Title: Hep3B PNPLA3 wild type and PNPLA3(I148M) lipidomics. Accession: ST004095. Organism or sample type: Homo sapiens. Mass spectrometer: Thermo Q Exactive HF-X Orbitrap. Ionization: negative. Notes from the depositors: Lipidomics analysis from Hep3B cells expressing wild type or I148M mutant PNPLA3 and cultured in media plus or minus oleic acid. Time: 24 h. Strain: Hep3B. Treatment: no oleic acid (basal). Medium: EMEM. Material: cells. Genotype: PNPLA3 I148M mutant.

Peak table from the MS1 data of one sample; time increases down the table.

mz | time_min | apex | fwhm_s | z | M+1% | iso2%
855.6439 | 13.32 | 3.6e4 | 9 | - | - | -
359.0710 | 13.32 | 3.5e4 | 16 | - | - | -
811.5797 | 13.33 | 9.3e4 | 20 | - | - | -
1277.8092 | 13.33 | 6.9e4 | 6 | 1 | 63 | -
761.5171 | 13.33 | 6.3e4 | 22 | - | - | -
776.6004 | 13.33 | 5.0e4 | 5 | - | - | -
738.5095 | 13.33 | 4.4e4 | 14 | - | - | -
831.0304 | 13.33 | 4.3e4 | 8 | - | - | -
294.9822 | 13.33 | 3.7e4 | 20 | - | - | -
212.9788 | 13.35 | 2.8e5 | 284 | - | - | -
862.5987 | 13.35 | 1.1e5 | 18 | - | - | -
842.5917 | 13.36 | 2.1e5 | 22 | - | - | -
822.5281 | 13.36 | 9.7e4 | 7 | 1 | 35 | -
701.5106 | 13.36 | 3.8e4 | 7 | - | - | -
842.5338 | 13.37 | 1.3e5 | 8 | - | - | -
510.4976 | 13.37 | 3.7e4 | 18 | - | - | -
873.6693 | 13.39 | 4.5e4 | 9 | - | - | -
1150.7476 | 13.40 | 2.4e5 | 7 | 1 | 67 | 32
877.5819 | 13.40 | 9.5e4 | 7 | - | - | -
1008.5391 | 13.40 | 5.4e4 | 24 | - | - | -
239.1287 | 13.40 | 3.9e4 | 14 | - | - | -
863.6023 | 13.42 | 6.6e4 | 14 | - | - | -
1421.8130 | 13.42 | 4.7e4 | 5 | 1 | 69 | -
1166.7433 | 13.43 | 5.2e4 | 5 | 1 | 63 | -
697.4706 | 13.43 | 4.9e4 | 4 | - | - | -
629.4817 | 13.43 | 4.2e4 | 7 | - | - | -
1030.7052 | 13.45 | 7.8e4 | 6 | 1 | 82 | -
848.5430 | 13.46 | 6.5e4 | 8 | 1 | 38 | -
892.6077 | 13.46 | 5.4e4 | 11 | - | - | -
860.5622 | 13.48 | 1.0e5 | 9 | - | - | -
904.6212 | 13.48 | 4.5e4 | 9 | 1 | 55 | -
228.9055 | 13.48 | 4.3e4 | 8 | - | - | -
212.9106 | 13.48 | 4.2e4 | 19 | - | - | -
894.6243 | 13.49 | 8.6e4 | 27 | 1 | 59 | -
1078.7267 | 13.49 | 7.0e4 | 7 | 1 | 55 | -
378.9185 | 13.49 | 4.5e4 | 23 | - | - | -
704.5237 | 13.51 | 1.3e5 | 8 | 1 | 44 | -
1192.7138 | 13.51 | 7.2e4 | 6 | 1 | 66 | -
928.5525 | 13.51 | 4.2e4 | 8 | - | - | -
861.5661 | 13.52 | 6.5e4 | 8 | - | - | -
906.6228 | 13.54 | 1.7e5 | 18 | 1 | 63 | -
655.4968 | 13.54 | 4.0e4 | 6 | - | - | -
674.5138 | 13.54 | 4.0e4 | 9 | - | - | -
870.6121 | 13.55 | 3.8e4 | 13 | - | - | -
892.5314 | 13.57 | 4.6e4 | 11 | - | - | -
1066.6737 | 13.57 | 3.5e4 | 6 | - | - | -
824.5426 | 13.58 | 1.8e5 | 11 | 1 | 49 | -
912.5957 | 13.58 | 1.6e5 | 19 | - | - | -
860.5475 | 13.58 | 1.2e5 | 7 | 1 | 67 | -
299.2591 | 13.58 | 3.7e4 | 21 | - | - | -
568.5311 | 13.60 | 2.9e5 | 5 | 1 | 33 | -
887.5835 | 13.60 | 2.3e5 | 25 | - | - | -
941.6127 | 13.60 | 1.6e5 | 6 | 1 | 47 | -
972.5185 | 13.60 | 1.0e5 | 8 | 1 | 59 | -
948.5497 | 13.60 | 7.5e4 | 16 | - | - | -
636.5189 | 13.60 | 6.3e4 | 6 | - | - | -
980.5833 | 13.60 | 4.7e4 | 20 | - | - | -
1022.5535 | 13.60 | 4.7e4 | 29 | 1 | 75 | -
1554.1459 | 13.60 | 4.3e4 | 9 | - | - | -
610.5415 | 13.60 | 3.9e4 | 7 | - | - | -
819.0244 | 13.60 | 3.8e4 | 7 | - | - | -
841.6475 | 13.61 | 1.6e5 | 16 | 1 | 64 | -
898.5155 | 13.61 | 1.4e5 | 7 | 1 | 41 | -
992.5826 | 13.61 | 9.4e4 | 17 | - | - | -
214.4722 | 13.61 | 8.3e4 | 13 | - | - | -
1464.8939 | 13.61 | 7.0e4 | 7 | - | - | -
762.3832 | 13.61 | 5.3e4 | 9 | - | - | -
1244.7510 | 13.61 | 4.5e4 | 9 | - | - | -
913.5998 | 13.63 | 1.0e5 | 21 | - | - | -
1542.1463 | 13.63 | 7.0e4 | 8 | 1 | 87 | 45
951.6130 | 13.63 | 5.8e4 | 16 | - | - | -
852.5159 | 13.63 | 5.8e4 | 7 | 1 | 67 | -
1580.1667 | 13.63 | 4.4e4 | 12 | 1 | 68 | -
840.6136 | 13.63 | 3.9e4 | 20 | - | - | -
904.5307 | 13.64 | 2.1e5 | 9 | 1 | 52 | -
866.5163 | 13.64 | 9.9e4 | 11 | 1 | 60 | -
847.6174 | 13.64 | 8.4e4 | 15 | - | - | -
966.5007 | 13.64 | 7.7e4 | 7 | 1 | 53 | -
882.5434 | 13.64 | 7.1e4 | 8 | 1 | 73 | -
1004.6911 | 13.64 | 6.8e4 | 5 | 1 | 54 | -
860.4972 | 13.64 | 6.4e4 | 8 | - | - | -
1538.1198 | 13.64 | 6.3e4 | 5 | 1 | 59 | -
768.1537 | 13.64 | 5.8e4 | 6 | - | - | -
784.5875 | 13.64 | 5.1e4 | 13 | - | - | -
835.5801 | 13.64 | 4.6e4 | 21 | - | - | -
809.5675 | 13.64 | 3.6e4 | 13 | - | - | -
884.6301 | 13.66 | 2.4e5 | 22 | 1 | 26 | -
774.8054 | 13.66 | 4.6e4 | 7 | - | - | -
486.9969 | 13.66 | 4.4e4 | 45 | - | - | -
986.5661 | 13.66 | 4.3e4 | 13 | - | - | -
760.5800 | 13.66 | 4.3e4 | 12 | - | - | -
955.5698 | 13.67 | 7.3e4 | 14 | - | - | -
280.9830 | 13.67 | 6.4e4 | 76 | - | - | -
285.2072 | 13.67 | 3.9e4 | 35 | - | - | -
924.5951 | 13.69 | 3.0e5 | 23 | - | - | -
950.6103 | 13.69 | 7.8e4 | 24 | - | - | -
993.5855 | 13.69 | 5.4e4 | 19 | - | - | -
243.1602 | 13.69 | 4.7e4 | 8 | - | - | -
949.5535 | 13.69 | 3.8e4 | 12 | - | - | -
808.5765 | 13.70 | 6.5e4 | 6 | - | - | -
876.5765 | 13.70 | 3.9e4 | 14 | 1 | 81 | -
859.6215 | 13.72 | 1.6e5 | 16 | - | - | -
888.5826 | 13.72 | 9.0e4 | 23 | - | - | -
667.5139 | 13.72 | 3.6e4 | 41 | - | - | -
925.5993 | 13.73 | 1.4e5 | 23 | 1 | 43 | -
1367.8417 | 13.73 | 1.3e5 | 7 | 1 | 85 | 39
954.5682 | 13.73 | 1.1e5 | 26 | - | - | -
903.5998 | 13.73 | 1.1e5 | 6 | 1 | 68 | -
774.5310 | 13.73 | 5.7e4 | 26 | - | - | -
1016.5348 | 13.73 | 3.8e4 | 15 | - | - | -
1261.8160 | 13.75 | 5.9e4 | 5 | - | - | -
744.5957 | 13.75 | 3.6e4 | 31 | - | - | -
1180.7586 | 13.76 | 9.5e4 | 6 | 1 | 60 | -
407.1688 | 13.76 | 7.2e4 | 36 | - | - | -
1133.7044 | 13.76 | 5.7e4 | 12 | 1 | 52 | -
910.6451 | 13.76 | 5.5e4 | 18 | - | - | -
793.5805 | 13.78 | 2.7e5 | 14 | - | - | -
838.5976 | 13.78 | 2.2e5 | 20 | 1 | 53 | -
886.5201 | 13.78 | 1.1e5 | 8 | 1 | 44 | -
954.5081 | 13.78 | 5.0e4 | 9 | 1 | 64 | -
214.4713 | 13.78 | 4.4e4 | 16 | - | - | -
818.5348 | 13.79 | 2.4e5 | 7 | 1 | 51 | -
344.9791 | 13.79 | 7.9e4 | 79 | - | - | -
1399.8675 | 13.79 | 7.8e4 | 6 | 1 | 60 | 33
880.5033 | 13.79 | 4.9e4 | 8 | 1 | 55 | -
1076.8874 | 13.79 | 4.4e4 | 5 | - | - | -
326.1876 | 13.79 | 4.4e4 | 16 | - | - | -
888.6256 | 13.81 | 8.2e4 | 7 | 1 | 53 | 42
1178.7700 | 13.81 | 3.6e4 | 8 | - | - | -
594.5471 | 13.82 | 1.7e5 | 6 | 1 | 45 | -
1014.7110 | 13.82 | 7.7e4 | 6 | 1 | 74 | -
1480.8884 | 13.82 | 3.6e4 | 4 | 1 | 59 | -
848.5427 | 13.84 | 1.8e5 | 7 | 1 | 58 | -
1438.8795 | 13.84 | 1.4e5 | 7 | 1 | 90 | 39
1247.3083 | 13.84 | 1.3e5 | 7 | 1 | 99 | -
662.5351 | 13.84 | 9.1e4 | 6 | 1 | 53 | -
1315.2959 | 13.84 | 6.6e4 | 9 | 1 | 121 | -
916.5300 | 13.84 | 5.3e4 | 6 | - | - | -
962.6773 | 13.84 | 4.6e4 | 9 | 1 | 69 | -
313.0786 | 13.84 | 4.2e4 | 8 | - | - | -
1104.7446 | 13.84 | 4.1e4 | 7 | - | - | -
868.6063 | 13.85 | 2.2e5 | 18 | - | - | -
223.0282 | 13.85 | 6.9e4 | 8 | - | - | -
1218.7333 | 13.85 | 6.8e4 | 6 | 1 | 81 | -
564.5360 | 13.87 | 2.5e5 | 6 | 1 | 38 | -
864.6145 | 13.87 | 1.1e5 | 29 | - | - | -
600.5131 | 13.89 | 2.2e5 | 7 | 1 | 42 | 33
627.5321 | 13.89 | 1.9e5 | 7 | 1 | 46 | -
666.5102 | 13.89 | 8.3e4 | 167 | - | - | -
888.6782 | 13.89 | 4.3e4 | 5 | - | - | -
636.5583 | 13.90 | 4.0e4 | 10 | 1 | 64 | -
869.6109 | 13.91 | 1.1e5 | 20 | - | - | -
865.6186 | 13.91 | 4.8e4 | 26 | - | - | -
1050.6772 | 13.93 | 4.0e4 | 6 | - | - | -
430.0692 | 13.93 | 3.7e4 | 34 | - | - | -
275.0764 | 13.95 | 4.3e4 | 24 | - | - | -
764.5812 | 13.96 | 2.1e5 | 23 | 1 | 45 | -
378.9184 | 13.96 | 6.4e4 | 38 | - | - | -
1342.8298 | 13.96 | 4.9e4 | 12 | 1 | 53 | -
288.9365 | 13.96 | 4.7e4 | 65 | - | - | -
1235.7999 | 13.98 | 1.1e5 | 7 | 1 | 74 | 33
228.9055 | 13.98 | 9.0e4 | 19 | - | - | -
219.8783 | 13.98 | 5.6e4 | 26 | - | - | -
446.9059 | 13.98 | 5.3e4 | 11 | - | - | -
715.5284 | 13.98 | 3.6e4 | 14 | - | - | -
719.5863 | 13.99 | 7.0e4 | 33 | - | - | -
692.5457 | 13.99 | 5.5e4 | 7 | 1 | 67 | -
723.4975 | 13.99 | 4.8e4 | 38 | - | - | -
624.5579 | 13.99 | 4.5e4 | 7 | 1 | 58 | -
1017.8382 | 13.99 | 4.1e4 | 33 | - | - | -
384.9354 | 14.01 | 1.7e5 | 25 | - | - | -
264.9343 | 14.01 | 7.9e4 | 40 | - | - | -
212.9105 | 14.01 | 7.8e4 | 23 | - | - | -
1341.8255 | 14.01 | 7.1e4 | 10 | - | - | -
929.6134 | 14.01 | 5.3e4 | 6 | 1 | 61 | -
242.9945 | 14.01 | 3.9e4 | 35 | - | - | -
221.8785 | 14.01 | 3.9e4 | 28 | - | - | -
314.1122 | 14.01 | 3.7e4 | 40 | - | - | -
249.9636 | 14.02 | 2.3e5 | 63 | 1 | 21 | -
271.0160 | 14.02 | 1.8e5 | 23 | - | - | -
300.0965 | 14.02 | 1.2e5 | 43 | - | - | -
232.9864 | 14.02 | 1.0e5 | 27 | - | - | -
1160.7232 | 14.02 | 8.1e4 | 9 | 1 | 33 | -
862.6069 | 14.02 | 6.6e4 | 8 | 1 | 46 | -
868.6537 | 14.02 | 4.8e4 | 6 | 1 | 52 | -
202.9284 | 14.02 | 4.0e4 | 21 | - | - | -
329.0326 | 14.04 | 2.0e5 | 40 | - | - | -
988.6941 | 14.04 | 7.6e4 | 7 | 1 | 72 | -
220.8772 | 14.04 | 6.8e4 | 21 | - | - | -
224.8799 | 14.04 | 4.4e4 | 19 | - | - | -
904.6179 | 14.05 | 4.4e4 | 6 | - | - | -
757.5589 | 14.07 | 2.1e5 | 8 | - | - | -
685.5894 | 14.07 | 1.7e5 | 15 | 1 | 53 | -
753.5774 | 14.07 | 1.6e5 | 14 | 1 | 55 | -
777.5491 | 14.07 | 1.0e5 | 24 | - | - | -
924.5296 | 14.07 | 9.5e4 | 7 | 1 | 51 | -
998.5331 | 14.07 | 8.6e4 | 7 | 1 | 52 | -
1126.7472 | 14.07 | 8.5e4 | 7 | 1 | 57 | -
992.5160 | 14.07 | 5.5e4 | 7 | 1 | 59 | -
908.5584 | 14.07 | 5.4e4 | 7 | 1 | 55 | -
212.9645 | 14.07 | 4.2e4 | 34 | - | - | -
976.5401 | 14.07 | 3.9e4 | 5 | - | - | -
930.5465 | 14.08 | 1.7e5 | 7 | 1 | 60 | 19
726.5458 | 14.08 | 1.4e5 | 11 | - | - | -
763.6044 | 14.08 | 1.3e5 | 30 | - | - | -
1159.7192 | 14.08 | 1.1e5 | 10 | - | - | -
662.5735 | 14.08 | 1.0e5 | 7 | 1 | 64 | -
730.5670 | 14.08 | 8.3e4 | 7 | - | - | -
736.5853 | 14.08 | 6.9e4 | 35 | - | - | -
715.6132 | 14.08 | 6.1e4 | 16 | - | - | -
699.4968 | 14.08 | 5.0e4 | 38 | - | - | -
1066.5198 | 14.08 | 4.7e4 | 9 | 1 | 50 | -
629.4437 | 14.08 | 4.4e4 | 35 | 1 | 51 | -
878.5299 | 14.08 | 3.6e4 | 6 | - | - | -
551.5410 | 14.08 | 3.6e4 | 18 | - | - | -
297.0591 | 14.08 | 3.5e4 | 24 | - | - | -
316.9478 | 14.10 | 8.4e4 | 35 | - | - | -
714.5441 | 14.10 | 4.9e4 | 12 | - | - | -
549.2978 | 14.10 | 4.6e4 | 26 | - | - | -
1060.5029 | 14.10 | 4.0e4 | 7 | 1 | 62 | -
230.9313 | 14.10 | 3.8e4 | 28 | - | - | -
737.5807 | 14.12 | 8.0e4 | 21 | - | - | -
233.9303 | 14.12 | 6.5e4 | 77 | - | - | -
1044.8562 | 14.12 | 6.2e4 | 18 | 1 | 63 | -
727.6005 | 14.12 | 4.8e4 | 8 | 1 | 49 | -
234.9292 | 14.12 | 4.3e4 | 21 | - | - | -
733.6077 | 14.12 | 3.6e4 | 11 | - | - | -
891.5968 | 14.13 | 2.7e5 | 7 | 1 | 70 | 19
898.5141 | 14.13 | 1.3e5 | 6 | 1 | 51 | -
859.5829 | 14.13 | 1.1e5 | 18 | 1 | 62 | 29
811.5823 | 14.13 | 9.3e4 | 18 | - | - | -
966.5009 | 14.13 | 9.2e4 | 6 | 1 | 58 | -
882.5439 | 14.13 | 6.8e4 | 6 | 1 | 50 | -
768.9495 | 14.13 | 5.0e4 | 4 | - | - | -
1034.4884 | 14.13 | 4.5e4 | 8 | 1 | 86 | -
1102.4736 | 14.13 | 4.1e4 | 8 | - | - | -
853.5305 | 14.13 | 4.0e4 | 5 | - | - | -
218.8775 | 14.13 | 3.7e4 | 22 | - | - | -
904.5308 | 14.15 | 2.5e5 | 7 | 1 | 57 | -
865.5804 | 14.15 | 1.8e5 | 7 | - | - | -
1095.8530 | 14.15 | 1.8e5 | 18 | - | - | -
777.6343 | 14.15 | 1.7e5 | 40 | - | - | -
816.6124 | 14.15 | 1.2e5 | 21 | 1 | 51 | -
1465.8347 | 14.15 | 8.7e4 | 6 | 1 | 73 | -
647.4660 | 14.15 | 7.7e4 | 49 | - | - | -
236.9299 | 14.15 | 6.6e4 | 35 | - | - | -
1040.5049 | 14.15 | 5.8e4 | 8 | - | - | -
204.9400 | 14.15 | 4.6e4 | 21 | - | - | -
1075.8853 | 14.15 | 4.6e4 | 19 | 1 | 72 | -
762.3840 | 14.15 | 4.1e4 | 5 | - | - | -
271.2280 | 14.15 | 3.9e4 | 64 | - | - | -
774.8029 | 14.15 | 3.7e4 | 5 | - | - | -
1164.7625 | 14.16 | 3.3e5 | 7 | 1 | 64 | 31
972.5184 | 14.16 | 1.0e5 | 8 | 1 | 48 | 24
1351.8451 | 14.16 | 7.6e4 | 7 | 1 | 89 | 46
1024.6604 | 14.16 | 6.5e4 | 7 | 1 | 70 | -
359.0710 | 14.16 | 5.4e4 | 21 | - | - | -
870.6224 | 14.17 | 1.3e5 | 41 | - | - | -
932.6391 | 14.17 | 5.8e4 | 13 | - | - | -
792.6081 | 14.17 | 5.4e4 | 21 | - | - | -
590.5520 | 14.17 | 5.3e4 | 7 | - | - | -
294.9524 | 14.17 | 4.0e4 | 32 | - | - | -
1232.7481 | 14.17 | 3.9e4 | 7 | - | - | -
626.5289 | 14.19 | 6.4e4 | 6 | 1 | 53 | -
657.4750 | 14.19 | 5.2e4 | 41 | 1 | 45 | -
653.5487 | 14.19 | 5.2e4 | 7 | 1 | 61 | -
934.6545 | 14.21 | 1.1e5 | 17 | 1 | 58 | -
827.6451 | 14.21 | 5.5e4 | 7 | - | - | -
1196.7882 | 14.22 | 1.7e5 | 7 | 1 | 72 | 26
847.6073 | 14.22 | 9.4e4 | 9 | - | - | -
769.6242 | 14.22 | 6.8e4 | 11 | - | - | -
897.6328 | 14.24 | 1.4e5 | 13 | - | - | -
1367.8403 | 14.24 | 1.0e5 | 6 | 1 | 87 | 42
685.5063 | 14.24 | 3.7e4 | 34 | - | - | -
896.6387 | 14.24 | 3.7e4 | 9 | - | - | -
841.6176 | 14.25 | 9.1e4 | 18 | - | - | -
939.6058 | 14.25 | 8.0e4 | 10 | - | - | -
956.5610 | 14.27 | 9.1e4 | 6 | - | - | -
871.6168 | 14.28 | 3.2e5 | 15 | 1 | 57 | -
965.6429 | 14.28 | 2.3e5 | 7 | 1 | 56 | 20
886.5588 | 14.28 | 4.7e4 | 5 | - | - | -
496.4819 | 14.28 | 4.5e4 | 46 | - | - | -
840.6136 | 14.30 | 1.9e5 | 15 | - | - | -
1185.7350 | 14.30 | 1.0e5 | 16 | - | - | -
950.5438 | 14.30 | 5.4e4 | 5 | - | - | -
743.6047 | 14.31 | 2.0e5 | 11 | - | - | -
957.5643 | 14.31 | 5.8e4 | 6 | - | - | -
645.4497 | 14.31 | 5.2e4 | 15 | - | - | -
269.1313 | 14.31 | 4.2e4 | 5 | - | - | -
906.6228 | 14.33 | 1.4e5 | 12 | 1 | 56 | -
866.6289 | 14.33 | 8.3e4 | 11 | - | - | -
1098.5384 | 14.33 | 4.4e4 | 5 | - | - | -
940.6067 | 14.33 | 4.3e4 | 8 | - | - | -
673.4818 | 14.34 | 1.4e5 | 47 | - | - | -
786.5273 | 14.34 | 1.3e5 | 7 | 1 | 53 | -
942.5677 | 14.34 | 1.3e5 | 7 | 1 | 48 | -
994.5975 | 14.34 | 1.2e5 | 11 | 1 | 43 | -
648.4694 | 14.34 | 4.5e4 | 29 | - | - | -
1591.2366 | 14.34 | 4.1e4 | 4 | - | - | -
906.5459 | 14.36 | 1.1e5 | 10 | - | - | -
688.5890 | 14.36 | 1.0e5 | 5 | - | - | -
900.5281 | 14.36 | 7.8e4 | 7 | 1 | 63 | -
1186.7391 | 14.36 | 7.0e4 | 9 | - | - | -
970.5896 | 14.36 | 6.9e4 | 9 | - | - | -
799.6092 | 14.37 | 1.6e5 | 46 | - | - | -
888.6238 | 14.37 | 1.0e5 | 6 | 1 | 56 | -
825.6459 | 14.37 | 8.3e4 | 25 | - | - | -
1646.2333 | 14.37 | 8.2e4 | 13 | 1 | 112 | -
482.3356 | 14.37 | 4.1e4 | 19 | - | - | -
299.2593 | 14.37 | 3.7e4 | 11 | - | - | -
873.6220 | 14.38 | 5.9e4 | 13 | - | - | -
923.6474 | 14.40 | 2.7e5 | 19 | 1 | 52 | -
1138.7461 | 14.40 | 2.0e5 | 9 | 1 | 55 | -
1506.1456 | 14.40 | 1.6e5 | 9 | 1 | 91 | -
1170.7721 | 14.40 | 9.2e4 | 5 | - | - | -
824.5815 | 14.40 | 7.2e4 | 18 | - | - | -
795.6360 | 14.41 | 2.3e5 | 20 | 1 | 62 | -
942.5002 | 14.41 | 1.6e5 | 10 | 1 | 50 | -
832.5332 | 14.41 | 1.3e5 | 23 | - | - | -
1010.4877 | 14.41 | 8.8e4 | 7 | - | - | -
1516.1286 | 14.41 | 8.3e4 | 6 | 1 | 84 | -
1668.1417 | 14.41 | 7.0e4 | 8 | - | - | -
207.0883 | 14.41 | 5.6e4 | 51 | - | - | -
302.8282 | 14.41 | 5.3e4 | 15 | - | - | -
858.5442 | 14.43 | 2.6e5 | 9 | 1 | 47 | -
744.9212 | 14.43 | 2.1e5 | 6 | - | - | -
214.4736 | 14.43 | 1.9e5 | 11 | - | - | -
852.6583 | 14.43 | 1.9e5 | 8 | 1 | 54 | -
738.6714 | 14.43 | 1.6e5 | 9 | - | - | -
750.5113 | 14.43 | 1.6e5 | 9 | - | - | -
796.5676 | 14.43 | 1.5e5 | 8 | - | - | -
1558.1792 | 14.43 | 1.4e5 | 11 | 1 | 119 | -
1595.2022 | 14.43 | 1.2e5 | 11 | - | - | -
751.5282 | 14.43 | 1.1e5 | 10 | - | - | -
473.2825 | 14.43 | 1.1e5 | 42 | - | - | -
727.6476 | 14.43 | 9.9e4 | 7 | - | - | -
802.5158 | 14.43 | 7.5e4 | 6 | - | - | -
1555.2167 | 14.43 | 7.5e4 | 7 | 1 | 128 | -
861.6326 | 14.44 | 2.7e5 | 17 | - | - | -
744.1847 | 14.44 | 2.3e5 | 7 | 1 | 48 | -
828.5162 | 14.44 | 1.7e5 | 7 | 1 | 68 | -
948.5167 | 14.44 | 1.5e5 | 11 | 1 | 55 | -
744.9461 | 14.44 | 1.3e5 | 7 | - | - | -
1600.1496 | 14.44 | 1.3e5 | 9 | 1 | 88 | 62
1512.0962 | 14.44 | 1.3e5 | 4 | 1 | 111 | 64
612.5582 | 14.44 | 1.2e5 | 7 | - | - | -
839.6540 | 14.44 | 8.3e4 | 20 | - | - | -
208.1518 | 14.44 | 7.7e4 | 18 | - | - | -
1007.8971 | 14.44 | 7.5e4 | 11 | - | - | -
208.1572 | 14.44 | 6.8e4 | 22 | - | - | -
840.6710 | 14.44 | 6.7e4 | 16 | - | - | -
208.4030 | 14.44 | 4.9e4 | 19 | - | - | -
744.4925 | 14.46 | 2.2e5 | 9 | - | - | -
832.5150 | 14.46 | 2.0e5 | 23 | - | - | -
917.6143 | 14.46 | 1.5e5 | 6 | - | - | -
963.5691 | 14.46 | 1.1e5 | 22 | - | - | -
752.5596 | 14.46 | 8.7e4 | 10 | - | - | -
803.5643 | 14.46 | 7.9e4 | 22 | - | - | -
455.4105 | 14.46 | 7.6e4 | 18 | - | - | -
1594.1991 | 14.47 | 1.1e5 | 21 | - | - | -
297.1621 | 14.47 | 6.2e4 | 20 | - | - | -
281.2486 | 14.47 | 5.8e4 | 4 | - | - | -
1095.8531 | 14.49 | 1.9e5 | 29 | 1 | 71 | -
1449.8433 | 14.49 | 1.7e5 | 6 | 1 | 85 | -
694.6000 | 14.49 | 1.1e5 | 8 | 1 | 51 | -
779.5710 | 14.49 | 9.6e4 | 6 | - | - | -
850.6013 | 14.49 | 6.2e4 | 24 | - | - | -
889.5781 | 14.49 | 6.1e4 | 4 | - | - | -
678.5486 | 14.50 | 3.1e5 | 20 | - | - | -
815.6046 | 14.50 | 2.5e5 | 28 | - | - | -
1620.2157 | 14.50 | 1.9e5 | 16 | 1 | 96 | -
481.3322 | 14.50 | 1.5e5 | 14 | - | - | -
916.5689 | 14.50 | 1.2e5 | 23 | - | - | -
1335.8518 | 14.50 | 1.1e5 | 7 | 1 | 67 | -
832.1712 | 14.50 | 9.7e4 | 10 | 2 | 156 | -
810.5293 | 14.50 | 8.8e4 | 27 | - | - | -
760.5144 | 14.50 | 7.1e4 | 32 | - | - | -
714.5443 | 14.50 | 6.7e4 | 8 | - | - | -
1148.7672 | 14.52 | 1.3e5 | 6 | 1 | 65 | -
206.9723 | 14.52 | 1.3e5 | 245 | - | - | -
1030.5530 | 14.52 | 1.1e5 | 27 | 1 | 52 | -
1688.2032 | 14.52 | 5.8e4 | 6 | - | - | -
440.4190 | 14.52 | 5.3e4 | 13 | - | - | -
1262.7597 | 14.53 | 1.5e5 | 5 | 1 | 62 | -
946.5877 | 14.53 | 9.5e4 | 20 | 1 | 80 | -
723.4979 | 14.53 | 5.8e4 | 35 | - | - | -
962.5656 | 14.55 | 2.1e5 | 24 | - | - | -
849.5980 | 14.55 | 1.5e5 | 20 | - | - | -
1622.2203 | 14.55 | 1.0e5 | 16 | - | - | -
242.1760 | 14.55 | 4.9e4 | 58 | - | - | -
846.6014 | 14.56 | 1.6e5 | 8 | 1 | 49 | 18
688.5892 | 14.56 | 1.3e5 | 7 | 1 | 49 | -
876.5843 | 14.56 | 5.4e4 | 10 | - | - | -
736.5839 | 14.56 | 4.2e4 | 5 | - | - | -
1036.5700 | 14.58 | 1.6e5 | 16 | 1 | 61 | -
214.4717 | 14.58 | 1.1e5 | 14 | - | - | -
757.5796 | 14.58 | 5.5e4 | 4 | - | - | -
918.6452 | 14.58 | 5.1e4 | 13 | - | - | -
742.5394 | 14.58 | 4.8e4 | 26 | 1 | 56 | -
896.6392 | 14.58 | 3.7e4 | 7 | - | - | -
